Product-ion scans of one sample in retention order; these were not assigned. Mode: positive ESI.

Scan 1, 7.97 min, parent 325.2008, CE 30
65.911|93;77.076|80;79.108|78;253.197|100
269.119|89;273.335|88

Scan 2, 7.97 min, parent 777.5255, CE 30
86.096|5;184.073|100

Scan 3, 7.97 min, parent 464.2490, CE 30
78.269|90;198.992|86;362.229|100

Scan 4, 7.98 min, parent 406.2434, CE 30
50.426|82;61.177|100;74.774|82;81.326|81
88.111|96;99.561|99;131.640|86;154.372|86
294.884|94;329.558|93

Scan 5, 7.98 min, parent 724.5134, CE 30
119.086|100;399.634|24

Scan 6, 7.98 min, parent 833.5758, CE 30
125.000|3;184.073|100;185.076|29;186.078|16
292.784|2;383.302|2;502.327|5;503.334|2
524.316|6;803.444|2

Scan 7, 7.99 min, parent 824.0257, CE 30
184.073|100;226.017|3;341.179|5;502.330|10
524.315|12;525.318|5;766.540|4

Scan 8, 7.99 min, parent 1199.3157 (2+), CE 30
184.073|100;373.236|9;385.485|9;394.974|8
524.321|13;643.472|18;644.475|19;767.435|10
768.470|11;789.524|10;826.540|15;1108.053|10

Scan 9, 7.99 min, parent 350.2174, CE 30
87.310|96;94.556|79;119.781|88;164.823|76
217.382|100;233.482|76;241.053|77

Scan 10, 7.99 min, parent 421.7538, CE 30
51.217|85;61.196|100;84.990|96;104.775|95
111.653|85;277.747|94

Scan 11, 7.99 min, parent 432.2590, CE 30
68.351|79;72.128|78;88.112|100;91.342|76
119.085|83;128.676|88;225.061|80

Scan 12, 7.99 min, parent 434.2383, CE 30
76.003|99;99.044|100;125.136|98;368.154|90
392.034|97

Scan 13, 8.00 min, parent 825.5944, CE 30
146.982|48;184.073|19;337.274|5;487.222|3
621.485|9;643.469|100;767.459|24

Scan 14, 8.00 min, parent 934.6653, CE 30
184.074|100;490.687|30;616.335|32;863.567|32

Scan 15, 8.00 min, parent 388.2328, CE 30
51.553|77;88.112|100

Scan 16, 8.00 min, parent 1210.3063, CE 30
146.969|24;146.982|100;184.074|39;315.159|20
320.105|21;332.698|23;606.458|23;643.470|88
644.474|85;666.094|22;729.442|26;750.123|23
767.454|36;768.474|26;826.532|32

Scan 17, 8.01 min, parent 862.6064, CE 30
184.073|100;804.552|4

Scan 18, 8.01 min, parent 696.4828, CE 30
104.638|28;119.085|100;323.848|33;661.446|39

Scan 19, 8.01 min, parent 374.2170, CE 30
75.149|90;97.202|76;102.001|87;112.469|88
128.385|78;136.854|92;164.688|100;186.491|86
238.283|81;251.393|85

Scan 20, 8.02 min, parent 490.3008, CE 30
53.869|86;63.735|87;148.525|88;154.455|82
377.503|85;464.906|100

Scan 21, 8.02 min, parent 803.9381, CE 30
86.096|3;184.073|100

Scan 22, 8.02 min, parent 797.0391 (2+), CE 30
184.073|100;193.366|6;506.523|5;524.311|10
605.455|11;643.474|6

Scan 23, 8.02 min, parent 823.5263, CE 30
86.097|40;97.124|15;184.073|100;337.275|20
340.321|20;502.333|38;524.310|75

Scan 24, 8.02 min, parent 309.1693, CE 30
50.311|70;57.466|79;57.733|100;58.008|70
60.915|75;97.457|83;120.093|85;131.587|75
166.575|70;217.427|78;271.366|79

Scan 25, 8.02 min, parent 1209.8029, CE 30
146.982|84;223.020|17;269.987|20;354.794|19
470.146|22;605.454|56;643.469|100;644.475|68
767.460|45;788.513|23;826.533|32;827.056|21

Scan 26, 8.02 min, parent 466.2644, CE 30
58.435|91;75.384|95;315.524|100

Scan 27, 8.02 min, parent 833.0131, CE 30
125.000|3;184.073|100;185.077|24;186.078|10

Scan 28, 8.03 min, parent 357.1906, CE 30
81.229|100;226.572|96;287.847|100

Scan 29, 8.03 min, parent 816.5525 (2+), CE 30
184.073|100;185.077|2;643.470|2;816.553|3

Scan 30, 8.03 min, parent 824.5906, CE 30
137.100|2;178.221|2;184.052|4;184.073|100
211.792|2;227.273|2;335.908|3;502.328|4
524.310|3;766.548|3

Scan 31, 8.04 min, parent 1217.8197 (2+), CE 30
184.073|100;198.089|5;502.329|9;524.315|17
525.316|7;541.421|5;643.472|23;644.474|11
767.463|15;804.554|15;826.538|20;827.536|14
992.577|5

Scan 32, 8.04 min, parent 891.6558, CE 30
97.067|40;172.898|43;184.073|100;357.237|44

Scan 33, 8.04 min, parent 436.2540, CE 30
137.988|88;156.931|96;266.839|100;429.787|86

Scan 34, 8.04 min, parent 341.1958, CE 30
53.344|94;89.319|100

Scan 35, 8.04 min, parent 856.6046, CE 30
137.921|6;184.073|100;306.273|7;502.905|8
542.486|6;585.777|7;643.471|8

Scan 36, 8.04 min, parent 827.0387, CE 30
95.085|2;146.982|70;184.073|9;337.274|6
487.220|5;621.490|8;622.493|4;643.469|100
644.473|49;767.461|22;768.465|11

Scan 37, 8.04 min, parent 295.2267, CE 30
72.513|100;72.636|87;106.868|72;106.963|89
152.576|83;225.317|80

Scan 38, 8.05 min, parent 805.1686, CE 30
86.096|3;184.073|100;185.077|4

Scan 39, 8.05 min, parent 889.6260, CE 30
136.999|23;184.073|100;483.576|17;664.085|18
769.736|21

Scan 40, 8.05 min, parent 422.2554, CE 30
208.893|52;341.181|100;341.326|47;371.876|59

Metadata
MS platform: Thermo Orbitrap ID-X Tribrid
Run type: pooled QC
Method: positive mode lipidomics, C18
Sample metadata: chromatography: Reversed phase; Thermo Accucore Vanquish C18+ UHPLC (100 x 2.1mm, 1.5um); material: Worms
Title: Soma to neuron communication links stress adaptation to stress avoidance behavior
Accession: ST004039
